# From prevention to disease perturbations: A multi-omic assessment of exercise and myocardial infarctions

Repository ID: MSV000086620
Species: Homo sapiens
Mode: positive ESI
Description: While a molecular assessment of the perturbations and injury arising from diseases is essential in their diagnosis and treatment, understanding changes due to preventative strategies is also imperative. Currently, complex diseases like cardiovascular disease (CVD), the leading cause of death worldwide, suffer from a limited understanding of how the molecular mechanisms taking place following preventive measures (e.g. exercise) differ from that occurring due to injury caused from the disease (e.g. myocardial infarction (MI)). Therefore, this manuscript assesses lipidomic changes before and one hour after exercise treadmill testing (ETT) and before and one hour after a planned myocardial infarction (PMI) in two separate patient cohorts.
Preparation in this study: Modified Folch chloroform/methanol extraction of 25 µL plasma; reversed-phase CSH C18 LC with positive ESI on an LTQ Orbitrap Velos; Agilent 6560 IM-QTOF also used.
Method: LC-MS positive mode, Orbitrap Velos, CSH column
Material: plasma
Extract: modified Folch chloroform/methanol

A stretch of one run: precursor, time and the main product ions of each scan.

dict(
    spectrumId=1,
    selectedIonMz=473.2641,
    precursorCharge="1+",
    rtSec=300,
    x=np.array([455.3022, 415.1447, 437.2036, 357.2364, 414.2448, 454.3804, 413.2391, 353.2695, 329.1397, 306.8816, 456.2833, 412.2947, 411.2202, 427.2911, 165.1340, 355.2180, 428.4636, 320.9582, 343.2100, 429.3549, 339.1725, 397.2811, 333.1408, 432.1201, 390.9959, 300.2957, 347.3656, 241.0678, 436.1954, 384.2817, 361.2953, 281.1529, 352.0195, 193.0979, 168.8500, 458.8829]),
    relInt=np.array([1000, 633, 347, 330, 207, 171, 162, 124, 121, 105, 101, 94, 93, 79, 78, 74, 73, 72, 65, 65, 63, 56, 55, 54, 45, 44, 39, 39, 39, 37, 36, 34, 34, 33, 32, 31])
)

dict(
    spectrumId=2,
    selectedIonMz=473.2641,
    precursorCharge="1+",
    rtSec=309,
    x=np.array([357.1467, 119.0856, 455.3563, 214.1440, 135.0814, 437.3414, 342.0784]),
    relInt=np.array([1000, 117, 65, 57, 40, 40, 31])
)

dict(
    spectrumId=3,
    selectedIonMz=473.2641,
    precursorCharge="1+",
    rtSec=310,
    x=np.array([455.4050, 357.1205, 415.2785, 456.3878, 437.1762, 454.4130, 413.1972, 463.8299, 352.9242, 427.4052, 414.4221, 332.9634, 306.7914, 391.1790, 464.8195, 214.1221, 426.1812, 251.2361, 430.2124, 412.1849, 411.2977, 371.2610, 361.2829, 284.2411, 343.2800, 384.1963, 435.0914, 329.1543, 419.3363, 377.4206, 428.9406, 177.1250, 299.3049, 338.7901, 252.2361, 285.1981]),
    relInt=np.array([1000, 494, 450, 351, 346, 288, 282, 201, 158, 152, 129, 94, 93, 93, 91, 89, 73, 73, 70, 66, 66, 65, 63, 62, 62, 61, 58, 57, 56, 56, 55, 53, 51, 48, 46, 46])
)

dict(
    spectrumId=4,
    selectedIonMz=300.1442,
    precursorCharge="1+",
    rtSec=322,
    x=np.array([283.2800, 281.7046, 244.1920, 242.1524, 240.0994, 265.2785, 259.1031, 264.3241, 249.2556, 200.0907, 283.9425, 168.1504, 199.1938, 81.0752, 268.2062, 212.0822, 267.1750, 285.0297, 203.2605, 207.1371, 272.2188, 255.3206, 223.1902, 132.1728, 82.1155, 230.1651, 185.1740]),
    relInt=np.array([1000, 337, 278, 149, 146, 145, 136, 126, 113, 102, 88, 81, 76, 65, 65, 56, 55, 54, 53, 49, 48, 48, 44, 44, 39, 38, 31])
)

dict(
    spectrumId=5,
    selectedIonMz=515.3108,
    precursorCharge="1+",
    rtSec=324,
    x=np.array([357.1478, 164.9218, 515.3100, 456.2197, 497.3609, 133.0864, 457.0926, 320.8791, 177.1116, 113.1426, 407.2123, 144.0130, 153.0180, 262.9019]),
    relInt=np.array([1000, 586, 495, 354, 338, 302, 275, 256, 240, 232, 219, 200, 199, 193])
)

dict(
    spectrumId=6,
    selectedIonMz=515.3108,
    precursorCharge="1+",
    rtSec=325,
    x=np.array([498.4072, 497.3734, 377.1809, 479.3374, 457.2906, 456.6791, 455.2653, 483.3758, 339.1974, 471.1824, 329.2722, 357.1819, 385.1631, 496.4906, 424.8539, 432.9745, 415.3396, 361.3299, 401.1228, 372.0326, 451.4122, 377.7855, 214.9037, 399.3022, 506.3557, 473.0886, 430.1099, 417.1568, 429.2406, 413.0685, 507.1107, 366.9675, 347.3513, 430.8351, 397.2585, 349.4257]),
    relInt=np.array([1000, 763, 625, 292, 226, 199, 169, 163, 115, 111, 110, 106, 93, 89, 82, 80, 74, 69, 68, 67, 63, 63, 62, 62, 61, 61, 60, 60, 59, 59, 57, 50, 49, 49, 45, 44])
)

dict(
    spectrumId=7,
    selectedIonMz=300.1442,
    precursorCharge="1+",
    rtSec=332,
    x=np.array([282.1564, 283.3184, 132.1435, 281.1627, 254.2888, 240.1180, 273.0135, 239.0961, 241.9997, 252.9813, 223.1023, 259.0515, 114.9257, 197.0601, 270.2292, 257.2259, 225.2608, 146.1684, 188.0712, 256.0708, 244.2112, 227.1699, 235.2978, 243.1908, 155.0891, 283.9786, 199.0940, 208.2628, 231.1794, 263.9771, 141.1670, 270.8299, 240.8544, 265.2526, 139.9504, 116.0499]),
    relInt=np.array([1000, 662, 245, 228, 171, 157, 144, 144, 133, 133, 120, 120, 108, 104, 103, 93, 88, 82, 77, 71, 71, 68, 62, 62, 61, 60, 58, 58, 49, 48, 45, 42, 42, 39, 38, 38])
)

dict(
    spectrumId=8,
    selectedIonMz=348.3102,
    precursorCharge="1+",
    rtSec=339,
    x=np.array([256.2277, 300.3289, 330.2950, 166.1154, 122.0248, 260.2699, 86.0625, 331.2317, 268.2964, 304.2930, 329.3141, 113.1425, 162.2105, 87.0622, 230.2922, 88.0849, 313.2211, 224.2065]),
    relInt=np.array([1000, 763, 602, 360, 184, 115, 109, 101, 77, 73, 68, 50, 44, 42, 41, 37, 36, 32])
)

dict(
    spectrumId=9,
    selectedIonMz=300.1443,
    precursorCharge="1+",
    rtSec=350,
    x=np.array([282.3188, 283.2930, 199.0737, 281.2334, 271.1943, 239.9161, 243.0788, 264.2139, 231.1612, 200.0680, 155.1385, 254.2256, 88.1117, 246.9198, 211.2404, 244.1125, 223.1985, 258.2402, 168.0919, 212.8063, 259.9615, 242.0905, 187.0482]),
    relInt=np.array([1000, 496, 363, 256, 164, 162, 152, 149, 110, 108, 99, 87, 72, 71, 63, 62, 57, 49, 45, 38, 33, 32, 32])
)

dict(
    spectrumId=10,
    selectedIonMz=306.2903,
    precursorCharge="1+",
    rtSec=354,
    x=np.array([257.2867, 287.3045, 122.0317, 123.0817, 74.0763, 118.0566, 258.2463]),
    relInt=np.array([1000, 333, 205, 76, 40, 38, 31])
)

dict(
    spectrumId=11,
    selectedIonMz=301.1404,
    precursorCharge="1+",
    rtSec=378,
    x=np.array([301.1417, 245.0774]),
    relInt=np.array([1000, 12])
)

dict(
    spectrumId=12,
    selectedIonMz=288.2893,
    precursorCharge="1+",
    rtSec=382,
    x=np.array([270.2984, 226.2505, 102.1321, 88.1237, 271.3143, 228.2813, 227.2759, 184.2140, 240.1834, 152.0014, 197.1031]),
    relInt=np.array([1000, 237, 117, 116, 67, 56, 37, 37, 37, 36, 36])
)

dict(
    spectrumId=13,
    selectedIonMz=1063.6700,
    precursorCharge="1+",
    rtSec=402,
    x=np.array([184.0733, 104.1067, 544.3388, 520.3396, 502.3306, 526.3275]),
    relInt=np.array([1000, 515, 406, 379, 54, 44])
)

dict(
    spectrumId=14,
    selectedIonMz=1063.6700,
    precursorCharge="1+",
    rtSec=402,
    x=np.array([544.2990, 520.3097, 647.3860, 623.3700, 526.2874, 502.2902, 543.5143, 558.3029, 534.3222, 542.3401]),
    relInt=np.array([1000, 869, 245, 231, 154, 147, 74, 70, 56, 32])
)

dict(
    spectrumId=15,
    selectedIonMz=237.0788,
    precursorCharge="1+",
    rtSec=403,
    x=np.array([104.0211, 219.1710, 177.0435, 137.1048, 121.1486, 109.1312, 83.1103, 201.1934, 173.2107, 163.1092, 195.0889, 172.1641, 164.1403, 179.1052, 146.1236, 205.1690, 219.8768, 179.9750, 131.0440, 207.1560, 119.0817, 149.1180]),
    relInt=np.array([1000, 957, 184, 133, 128, 126, 126, 120, 90, 90, 76, 72, 70, 63, 62, 53, 50, 40, 39, 38, 36, 31])
)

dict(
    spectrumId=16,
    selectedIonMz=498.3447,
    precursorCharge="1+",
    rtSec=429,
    x=np.array([479.3343, 184.0891, 185.0489, 480.2879]),
    relInt=np.array([1000, 645, 206, 134])
)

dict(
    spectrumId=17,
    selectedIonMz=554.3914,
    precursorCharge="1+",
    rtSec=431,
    x=np.array([104.1066, 255.2313, 494.2754, 498.2324, 133.0866, 184.0735, 298.0127, 525.1681, 155.8334, 284.1451, 234.7686, 459.2392, 338.0742, 541.1331, 452.8657, 135.8517]),
    relInt=np.array([1000, 672, 522, 467, 223, 188, 158, 150, 148, 144, 143, 139, 134, 132, 124, 117])
)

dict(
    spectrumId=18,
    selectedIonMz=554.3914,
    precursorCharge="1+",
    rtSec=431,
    x=np.array([496.3642, 537.4177, 536.3631, 535.4898, 494.4024, 518.3389, 495.5366, 283.9066, 498.3272, 524.2809]),
    relInt=np.array([1000, 372, 147, 139, 72, 67, 63, 60, 38, 37])
)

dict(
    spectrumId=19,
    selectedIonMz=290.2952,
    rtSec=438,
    x=np.array([106.0547, 288.3459, 271.3006, 107.0755, 88.0718, 89.0374, 71.0828]),
    relInt=np.array([1000, 435, 318, 314, 237, 81, 45])
)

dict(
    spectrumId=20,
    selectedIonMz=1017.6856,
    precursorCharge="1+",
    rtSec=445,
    x=np.array([184.0734, 496.3405, 104.1069, 522.3561, 478.3300, 497.3431]),
    relInt=np.array([1000, 278, 172, 62, 51, 40])
)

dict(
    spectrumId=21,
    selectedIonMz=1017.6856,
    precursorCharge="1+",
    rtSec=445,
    x=np.array([496.3012, 522.3469, 625.4122, 478.3116, 504.3105, 510.3428, 679.3708, 536.3131, 521.5178, 520.3656, 497.0249]),
    relInt=np.array([1000, 995, 358, 184, 130, 78, 69, 61, 50, 43, 38])
)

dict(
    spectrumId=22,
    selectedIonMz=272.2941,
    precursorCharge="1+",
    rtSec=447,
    x=np.array([244.2145, 254.1435, 57.0227, 255.0311, 110.0904, 239.2618, 98.0353, 228.1109]),
    relInt=np.array([1000, 554, 67, 65, 42, 41, 41, 34])
)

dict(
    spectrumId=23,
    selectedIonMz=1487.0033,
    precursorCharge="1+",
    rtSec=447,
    x=np.array([496.3394, 184.0731, 104.1067, 478.3287]),
    relInt=np.array([1000, 520, 354, 151])
)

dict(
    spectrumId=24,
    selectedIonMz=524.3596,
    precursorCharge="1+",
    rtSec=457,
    x=np.array([505.3606, 184.1049, 506.3041, 185.0674]),
    relInt=np.array([1000, 227, 168, 63])
)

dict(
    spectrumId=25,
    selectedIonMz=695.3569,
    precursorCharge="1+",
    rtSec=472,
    x=np.array([639.2994, 184.0945, 678.2280, 677.1987, 307.2875, 637.5212, 635.3359, 453.4239, 532.4877, 633.5701, 522.4468, 610.1370, 663.6476, 631.2766, 533.2753, 323.1349, 660.3777, 571.4730, 185.0478, 311.1303, 265.3215, 370.4017, 575.4125, 281.3158, 634.2803, 430.3534, 567.2693, 166.1078, 423.4201, 415.3747, 435.3584, 488.3161, 410.1736, 507.0193, 373.1976, 317.1643]),
    relInt=np.array([1000, 901, 559, 502, 170, 155, 147, 138, 115, 109, 98, 98, 77, 71, 69, 68, 68, 61, 57, 53, 53, 52, 50, 48, 46, 46, 45, 45, 44, 42, 41, 40, 40, 39, 39, 39])
)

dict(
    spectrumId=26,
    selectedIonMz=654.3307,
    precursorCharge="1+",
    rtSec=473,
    x=np.array([184.0733, 581.2427, 463.2193, 475.2799, 524.2937, 273.2920, 602.6505, 513.2756, 182.9769, 256.9692, 460.4929, 617.2335, 122.9755, 209.8761]),
    relInt=np.array([1000, 282, 207, 72, 72, 67, 65, 63, 63, 62, 60, 59, 58, 54])
)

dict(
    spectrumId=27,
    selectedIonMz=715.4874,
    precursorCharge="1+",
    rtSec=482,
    x=np.array([657.3411, 697.2307, 655.4175, 698.5096, 658.3670, 679.1890, 656.3748, 630.3402, 659.2828, 575.4837, 595.3569, 683.2363, 617.3282, 569.4288, 654.2658, 677.2396, 359.0452, 570.4495, 284.1871, 612.1183, 455.3185, 545.5456, 639.4712, 653.5621, 184.0736, 542.4874, 459.4423, 572.3487, 597.3021, 652.3033, 325.1820, 389.0358, 503.6036, 484.5294, 627.4277, 533.2240]),
    relInt=np.array([1000, 743, 713, 612, 592, 547, 338, 300, 215, 214, 213, 142, 139, 121, 99, 99, 97, 96, 94, 94, 87, 85, 83, 81, 80, 77, 77, 75, 75, 73, 63, 62, 62, 59, 55, 54])
)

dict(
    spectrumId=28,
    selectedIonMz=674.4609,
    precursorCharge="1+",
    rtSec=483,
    x=np.array([545.1943, 601.2291, 657.2117, 639.4047, 583.3250, 527.2880, 489.2010, 615.3284, 614.3699, 599.9261, 602.1950]),
    relInt=np.array([1000, 888, 672, 252, 153, 124, 60, 40, 34, 31, 31])
)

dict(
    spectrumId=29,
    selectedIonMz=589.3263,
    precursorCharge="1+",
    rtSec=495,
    x=np.array([571.4506, 530.3539, 531.3530, 504.3227, 572.4859, 557.3636, 570.4099, 553.4504, 529.4105, 337.3155, 309.2372, 469.2636, 459.1958, 339.3269, 317.1390, 528.6569, 543.5204, 535.5800, 335.1483, 414.1238, 311.1736, 473.4339, 413.3765, 545.4312, 411.4358, 527.5829, 489.4750, 475.3734, 503.1156]),
    relInt=np.array([1000, 586, 539, 309, 180, 136, 134, 126, 103, 87, 80, 71, 60, 58, 51, 48, 48, 47, 47, 38, 36, 36, 33, 33, 32, 32, 31, 31, 30])
)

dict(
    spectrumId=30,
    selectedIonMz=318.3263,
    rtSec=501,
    x=np.array([316.6584, 299.3144, 106.0931]),
    relInt=np.array([1000, 511, 50])
)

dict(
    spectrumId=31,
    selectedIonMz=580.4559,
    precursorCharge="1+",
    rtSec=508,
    x=np.array([321.1896, 398.2461, 561.4777, 562.4581, 407.3127, 571.1994, 543.4675, 265.1112, 421.3249, 389.3396, 403.3472]),
    relInt=np.array([1000, 347, 262, 161, 60, 59, 58, 53, 39, 36, 31])
)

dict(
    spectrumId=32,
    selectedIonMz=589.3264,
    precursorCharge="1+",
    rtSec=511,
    x=np.array([571.4127, 531.3506, 530.3535, 570.4037, 529.3369, 553.3633, 489.3902, 528.6158, 552.5731, 572.3759, 405.1789, 503.3220, 447.2946, 309.2182, 317.0673, 546.2123, 504.0278, 543.7122, 445.7087, 475.3152, 349.2547, 498.3434, 515.2835, 507.3324, 277.1306, 198.1530, 337.1893, 557.4360, 545.1910, 469.3481, 436.8971, 457.3129, 415.2008, 525.3600, 543.1038, 559.5338]),
    relInt=np.array([1000, 386, 347, 272, 224, 206, 167, 135, 125, 104, 98, 73, 71, 67, 64, 63, 59, 57, 53, 53, 53, 52, 49, 49, 49, 47, 45, 43, 40, 39, 39, 37, 37, 36, 36, 36])
)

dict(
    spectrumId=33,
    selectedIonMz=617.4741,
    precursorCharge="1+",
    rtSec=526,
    x=np.array([339.2137, 337.1757, 599.3918, 335.1833]),
    relInt=np.array([1000, 908, 117, 46])
)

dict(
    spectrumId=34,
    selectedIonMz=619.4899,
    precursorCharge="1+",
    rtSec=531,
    x=np.array([619.4896, 339.2505, 337.2356]),
    relInt=np.array([1000, 550, 33])
)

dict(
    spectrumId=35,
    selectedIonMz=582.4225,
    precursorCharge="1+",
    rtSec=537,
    x=np.array([524.3703, 184.0733, 104.1067, 322.2101, 321.2050, 506.3578, 283.2623, 419.6614, 395.0258, 108.0659, 346.1163, 496.8621, 283.0358, 511.8645, 263.3226, 227.2561, 139.1108, 104.9582, 91.9299]),
    relInt=np.array([1000, 798, 561, 245, 235, 170, 87, 38, 37, 37, 36, 36, 36, 36, 36, 35, 34, 33, 31])
)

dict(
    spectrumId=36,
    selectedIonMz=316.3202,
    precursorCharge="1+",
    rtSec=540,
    x=np.array([106.0487, 134.0965, 256.2651, 187.0799, 188.1288]),
    relInt=np.array([1000, 121, 52, 43, 34])
)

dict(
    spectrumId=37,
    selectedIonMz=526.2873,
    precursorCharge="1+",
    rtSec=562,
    x=np.array([465.2065, 507.3464, 508.3518, 184.0322, 509.3352, 327.2589, 168.0039]),
    relInt=np.array([1000, 262, 204, 85, 60, 37, 31])
)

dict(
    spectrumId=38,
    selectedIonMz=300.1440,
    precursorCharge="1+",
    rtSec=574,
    x=np.array([300.1446, 272.2948, 282.2810]),
    relInt=np.array([1000, 11, 7])
)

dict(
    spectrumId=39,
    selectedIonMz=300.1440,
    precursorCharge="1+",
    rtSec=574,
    x=np.array([282.1475, 283.2957, 272.3119, 240.1653, 254.2133, 255.2653, 264.3053, 243.1046, 90.0540, 108.9615, 241.2806, 72.0365, 201.0528, 257.2131, 200.2036]),
    relInt=np.array([1000, 366, 287, 121, 94, 79, 72, 60, 59, 48, 43, 40, 37, 37, 34])
)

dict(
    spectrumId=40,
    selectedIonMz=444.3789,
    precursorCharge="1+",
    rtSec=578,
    x=np.array([185.1537, 300.1443, 325.3291, 324.3265, 145.1050, 416.3172, 119.0842, 311.2917, 110.9292, 111.9057, 136.0364, 290.2368, 148.9724]),
    relInt=np.array([1000, 420, 356, 293, 161, 127, 125, 105, 82, 80, 77, 77, 70])
)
